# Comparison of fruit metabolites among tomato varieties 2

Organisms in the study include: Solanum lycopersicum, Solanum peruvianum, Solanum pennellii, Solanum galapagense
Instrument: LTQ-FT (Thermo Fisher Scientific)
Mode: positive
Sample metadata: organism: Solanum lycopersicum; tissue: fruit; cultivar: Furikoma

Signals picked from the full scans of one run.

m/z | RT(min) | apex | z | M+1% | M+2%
695.291 | 21.64 | 5.8e4 | - | - | -
841.349 | 21.67 | 6.7e4 | 1 | 41 | -
142.097 | 21.67 | 5.8e4 | - | - | -
236.184 | 21.67 | 4.8e4 | - | - | -
380.032 | 21.77 | 1.1e5 | 1 | 17 | -
236.184 | 21.80 | 5.5e4 | - | - | -
235.180 | 22.00 | 3.3e5 | 1 | 14 | -
1092.556 | 22.04 | 5.2e4 | - | - | -
291.097 | 22.14 | 4.9e4 | - | - | -
235.180 | 22.22 | 3.4e5 | - | - | -
578.405 | 22.22 | 2.9e5 | 1 | 35 | -
517.780 | 22.22 | 2.7e5 | 2 | 55 | -
526.293 | 22.22 | 1.3e5 | 2 | 49 | -
1034.524 | 22.22 | 7.4e4 | 1 | 50 | -
578.396 | 22.22 | 4.1e4 | - | - | -
1034.553 | 22.25 | 4.3e5 | 1 | 53 | 17
457.155 | 22.25 | 6.0e4 | - | - | -
142.097 | 22.28 | 6.5e4 | - | - | -
380.032 | 22.31 | 1.1e5 | 1 | 17 | -
235.180 | 22.41 | 3.8e5 | 1 | 2 | -
378.035 | 22.44 | 3.8e5 | - | - | -
765.551 | 22.44 | 1.6e5 | - | - | -
765.351 | 22.44 | 1.4e5 | - | - | -
765.751 | 22.44 | 1.3e5 | - | - | -
956.686 | 22.44 | 8.6e4 | 2 | 63 | -
956.436 | 22.44 | 7.7e4 | 2 | 103 | -
765.952 | 22.44 | 7.4e4 | - | - | -
765.150 | 22.44 | 5.4e4 | - | - | -
766.152 | 22.44 | 4.7e4 | - | - | -
235.181 | 22.47 | 3.6e5 | 1 | 2 | -
540.946 | 22.47 | 5.1e4 | - | - | -
376.038 | 22.50 | 4.0e5 | - | - | -
142.098 | 22.50 | 6.3e4 | - | - | -
377.041 | 22.60 | 6.1e4 | - | - | -
379.038 | 22.64 | 5.9e4 | 1 | 12 | -
236.184 | 22.64 | 5.3e4 | - | - | -
235.180 | 22.87 | 3.4e5 | - | - | -
457.207 | 23.03 | 1.2e5 | - | - | -
540.612 | 23.03 | 6.5e4 | - | - | -
380.032 | 23.10 | 1.2e5 | - | - | -
679.297 | 23.13 | 1.1e5 | 1 | 36 | -
1092.952 | 23.19 | 5.9e4 | - | - | -
1092.990 | 23.22 | 8.4e5 | - | - | -
1092.740 | 23.22 | 3.2e5 | - | - | -
1093.251 | 23.27 | 1.9e6 | 2 | 75 | -
1093.499 | 23.27 | 1.8e6 | 1 | 11 | -
1094.000 | 23.27 | 9.2e5 | 1 | 3 | -
810.929 | 23.27 | 1.4e5 | - | - | -
142.098 | 23.27 | 9.2e4 | 1 | 9 | -
1135.779 | 23.33 | 1.2e5 | 2 | 98 | -
1135.528 | 23.33 | 1.0e5 | 2 | 142 | -
235.181 | 23.36 | 3.9e5 | 1 | 13 | -
1107.500 | 23.39 | 8.4e5 | 2 | 76 | -
1107.250 | 23.39 | 6.3e5 | 2 | 131 | -
1107.002 | 23.39 | 2.1e5 | - | - | -
679.284 | 23.45 | 8.5e4 | 1 | 48 | -
142.098 | 23.45 | 5.0e4 | - | - | -
266.233 | 23.45 | 3.9e4 | - | - | -
679.297 | 23.47 | 8.0e5 | 1 | 39 | 6
235.180 | 23.50 | 3.6e5 | 1 | 15 | -
457.207 | 23.50 | 1.5e5 | 1 | 24 | -
609.270 | 23.50 | 7.3e4 | - | - | -
377.042 | 23.53 | 6.0e4 | - | - | -
235.180 | 23.96 | 3.3e5 | - | - | -
142.097 | 23.96 | 5.8e4 | - | - | -
235.180 | 24.20 | 3.4e5 | - | - | -
142.097 | 24.27 | 5.8e4 | - | - | -
142.097 | 24.36 | 5.2e4 | - | - | -
142.097 | 24.43 | 5.8e4 | - | - | -
235.180 | 24.62 | 3.5e5 | - | - | -
236.184 | 24.82 | 5.2e4 | - | - | -
807.344 | 24.82 | 4.0e4 | 1 | 47 | -
235.180 | 24.92 | 3.3e5 | 1 | 15 | -
224.185 | 24.95 | 5.7e4 | - | - | -
142.097 | 24.95 | 5.4e4 | - | - | -
224.185 | 25.01 | 1.4e5 | - | - | -
207.159 | 25.04 | 1.0e5 | 1 | 9 | -
252.217 | 25.04 | 4.2e4 | - | - | -
236.184 | 25.12 | 4.8e4 | - | - | -
807.343 | 25.19 | 5.8e4 | 1 | 46 | -
235.180 | 25.22 | 3.3e5 | - | - | -
380.032 | 25.28 | 1.2e5 | - | - | -
142.097 | 25.28 | 5.7e4 | - | - | -
235.180 | 25.32 | 3.3e5 | - | - | -
142.098 | 25.35 | 4.8e4 | - | - | -
235.181 | 25.38 | 3.4e5 | 1 | 15 | -
379.039 | 25.42 | 5.8e4 | - | - | -
377.042 | 25.42 | 4.8e4 | - | - | -
142.097 | 25.69 | 5.3e4 | - | - | -
235.181 | 25.75 | 3.3e5 | - | - | -
142.097 | 25.92 | 5.4e4 | - | - | -
235.180 | 25.95 | 3.4e5 | - | - | -
380.032 | 26.15 | 1.2e5 | 1 | 16 | -
235.181 | 26.19 | 3.3e5 | - | - | -
235.180 | 26.29 | 3.4e5 | - | - | -
541.264 | 26.43 | 6.0e4 | - | - | -
236.184 | 26.46 | 4.9e4 | - | - | -
235.181 | 26.60 | 3.5e5 | - | - | -
380.032 | 26.60 | 1.3e5 | - | - | -
142.098 | 26.66 | 4.3e4 | - | - | -
235.180 | 26.70 | 3.5e5 | - | - | -
379.039 | 26.70 | 5.6e4 | - | - | -
142.097 | 26.76 | 4.7e4 | - | - | -
235.181 | 26.83 | 3.4e5 | - | - | -
235.180 | 26.90 | 3.4e5 | - | - | -
377.041 | 26.94 | 6.3e4 | - | - | -
379.039 | 26.97 | 5.2e4 | - | - | -
235.180 | 27.07 | 3.6e5 | - | - | -
142.097 | 27.28 | 4.7e4 | - | - | -
380.032 | 27.31 | 1.2e5 | - | - | -
236.184 | 27.38 | 5.3e4 | - | - | -
379.038 | 27.48 | 6.2e4 | - | - | -
235.180 | 27.69 | 3.6e5 | 1 | 14 | -
377.041 | 27.86 | 6.7e4 | - | - | -
236.184 | 27.90 | 5.8e4 | - | - | -
377.042 | 27.93 | 6.1e4 | - | - | -
380.032 | 27.97 | 1.3e5 | - | - | -
142.097 | 28.04 | 4.9e4 | - | - | -
273.075 | 28.24 | 7.5e4 | - | - | -
379.039 | 28.30 | 5.6e4 | - | - | -
273.076 | 28.33 | 4.1e5 | 1 | 16 | -
142.097 | 28.42 | 5.1e4 | - | - | -
810.398 | 28.45 | 3.9e4 | - | - | -
236.184 | 28.52 | 5.3e4 | - | - | -
379.039 | 28.76 | 6.0e4 | - | - | -
142.098 | 28.76 | 4.2e4 | - | - | -
380.032 | 28.93 | 1.3e5 | - | - | -
377.042 | 28.93 | 5.8e4 | - | - | -
236.184 | 29.00 | 5.4e4 | - | - | -
142.097 | 29.30 | 4.8e4 | - | - | -
377.041 | 29.40 | 6.6e4 | - | - | -
235.181 | 29.51 | 3.7e5 | 1 | 15 | -
235.180 | 29.61 | 3.8e5 | 1 | 14 | -
380.032 | 29.64 | 1.3e5 | - | - | -
235.180 | 29.68 | 3.5e5 | 1 | 15 | -
235.180 | 29.74 | 3.6e5 | 1 | 14 | -
235.180 | 29.84 | 3.7e5 | - | - | -
235.180 | 29.91 | 3.7e5 | - | - | -
380.032 | 29.91 | 1.2e5 | - | - | -
142.097 | 29.91 | 4.3e4 | - | - | -
235.180 | 30.21 | 3.7e5 | 1 | 15 | -
142.098 | 30.21 | 4.2e4 | - | - | -
142.098 | 30.35 | 4.0e4 | - | - | -
316.285 | 30.38 | 3.8e4 | - | - | -
235.180 | 30.41 | 3.9e5 | - | - | -
380.032 | 30.41 | 1.3e5 | - | - | -
377.041 | 30.51 | 6.8e4 | - | - | -
142.097 | 30.68 | 4.0e4 | - | - | -
236.184 | 30.78 | 5.5e4 | - | - | -
379.039 | 30.81 | 6.2e4 | - | - | -
343.295 | 30.84 | 3.9e4 | - | - | -
235.180 | 31.03 | 3.9e5 | 1 | 14 | -
379.038 | 31.10 | 6.5e4 | 1 | 8 | -
142.098 | 31.20 | 4.0e4 | - | - | -
235.180 | 31.26 | 3.8e5 | - | - | -
236.184 | 31.42 | 5.8e4 | - | - | -
236.184 | 31.48 | 5.1e4 | - | - | -
318.300 | 31.51 | 1.0e5 | - | - | -
235.180 | 31.60 | 3.8e5 | - | - | -
235.180 | 31.73 | 4.1e5 | - | - | -
377.041 | 31.73 | 6.3e4 | - | - | -
379.039 | 31.73 | 5.8e4 | - | - | -
379.039 | 31.79 | 6.9e4 | - | - | -
376.039 | 31.88 | 4.2e5 | - | - | -
235.180 | 31.88 | 3.9e5 | 1 | 14 | -
236.184 | 32.04 | 5.3e4 | - | - | -
376.039 | 32.10 | 4.2e5 | - | - | -
235.180 | 32.26 | 3.9e5 | - | - | -
377.041 | 32.26 | 6.5e4 | - | - | -
376.039 | 32.35 | 3.9e5 | 1 | 16 | -
235.180 | 32.44 | 3.8e5 | - | - | -
379.039 | 32.50 | 6.1e4 | 1 | 10 | 34
376.038 | 32.65 | 4.4e5 | - | - | -
235.180 | 32.65 | 4.3e5 | 1 | 14 | 1
235.181 | 32.74 | 3.7e5 | - | - | -
376.039 | 32.89 | 4.4e5 | - | - | -
228.196 | 32.97 | 6.1e4 | - | - | -
228.196 | 33.02 | 5.9e4 | - | - | -
377.043 | 33.02 | 5.5e4 | - | - | -
235.180 | 33.05 | 4.1e5 | 1 | 14 | -
236.184 | 33.13 | 4.7e4 | - | - | -
235.180 | 33.31 | 4.3e5 | - | - | -
376.038 | 33.48 | 4.5e5 | 1 | 14 | -
142.098 | 33.48 | 3.9e4 | - | - | -
379.039 | 33.51 | 6.8e4 | - | - | -
236.184 | 33.51 | 6.3e4 | - | - | -
266.233 | 33.54 | 6.7e4 | 1 | 17 | -
249.207 | 33.54 | 4.2e4 | 1 | 20 | -
249.206 | 33.66 | 1.2e5 | - | - | -
236.184 | 33.66 | 5.8e4 | - | - | -
266.233 | 33.69 | 1.1e5 | 1 | 15 | -
249.206 | 33.72 | 7.9e4 | - | - | -
376.038 | 33.77 | 4.4e5 | 1 | 16 | -
235.181 | 33.77 | 4.3e5 | - | - | -
235.181 | 33.92 | 4.2e5 | 1 | 12 | -
810.417 | 33.92 | 2.3e5 | - | - | -
235.181 | 33.98 | 4.1e5 | - | - | -
294.264 | 34.06 | 4.6e4 | - | - | -
249.206 | 34.11 | 4.0e5 | 1 | 13 | -
378.036 | 34.11 | 3.7e5 | 1 | 17 | -
